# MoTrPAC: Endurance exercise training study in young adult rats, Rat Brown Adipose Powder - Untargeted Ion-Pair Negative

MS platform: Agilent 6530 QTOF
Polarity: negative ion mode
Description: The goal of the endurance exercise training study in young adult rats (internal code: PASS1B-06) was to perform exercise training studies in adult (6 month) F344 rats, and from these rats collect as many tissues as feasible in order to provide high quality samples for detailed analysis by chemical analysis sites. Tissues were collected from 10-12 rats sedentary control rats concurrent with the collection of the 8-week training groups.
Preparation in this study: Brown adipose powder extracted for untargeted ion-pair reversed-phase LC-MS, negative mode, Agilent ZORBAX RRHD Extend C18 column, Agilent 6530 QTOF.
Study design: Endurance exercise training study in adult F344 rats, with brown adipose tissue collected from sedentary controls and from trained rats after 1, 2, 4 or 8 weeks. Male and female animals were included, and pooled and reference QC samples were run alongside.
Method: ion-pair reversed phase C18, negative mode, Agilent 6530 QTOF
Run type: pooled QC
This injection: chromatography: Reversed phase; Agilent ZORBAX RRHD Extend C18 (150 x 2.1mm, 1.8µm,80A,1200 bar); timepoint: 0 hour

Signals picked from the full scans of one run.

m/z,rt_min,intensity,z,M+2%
719.099,5.43,2.5e3,-,-
507.042,5.43,2.1e3,-,-
431.055,5.45,8.5e3,-,-
335.979,5.45,3.6e3,-,-
483.967,5.45,2.6e3,-,-
721.070,5.45,2.2e3,-,-
355.041,5.47,9.2e3,-,-
445.992,5.47,7.8e3,-,-
645.052,5.47,6.1e3,1,-
388.979,5.47,5.2e3,1,42
865.094,5.47,4.9e3,1,-
1148.086,5.47,4.6e3,1,-
668.992,5.47,4.3e3,1,-
1170.067,5.47,4.0e3,1,-
1151.093,5.47,3.9e3,-,-
431.976,5.47,3.6e3,-,-
385.971,5.47,3.6e3,-,-
403.982,5.47,3.4e3,-,-
1155.101,5.47,3.3e3,1,-
877.049,5.47,2.8e3,-,-
896.023,5.47,2.7e3,1,-
1173.076,5.47,2.7e3,-,-
1153.094,5.47,2.5e3,-,-
621.976,5.47,2.3e3,-,-
467.973,5.47,2.1e3,-,-
1133.121,5.48,9.1e3,1,-
859.077,5.48,8.0e3,-,-
1139.137,5.48,5.9e3,1,-
370.969,5.48,4.2e3,-,-
603.005,5.48,3.2e3,-,-
493.090,5.48,2.9e3,-,-
182.013,5.50,9.5e3,-,-
473.002,5.50,6.1e3,-,-
456.060,5.50,6.0e3,1,-
747.049,5.50,5.2e3,1,-
371.007,5.50,5.0e3,-,-
167.998,5.50,3.0e3,-,-
752.085,5.50,2.9e3,-,-
478.039,5.50,2.8e3,1,-
442.072,5.50,2.1e3,-,-
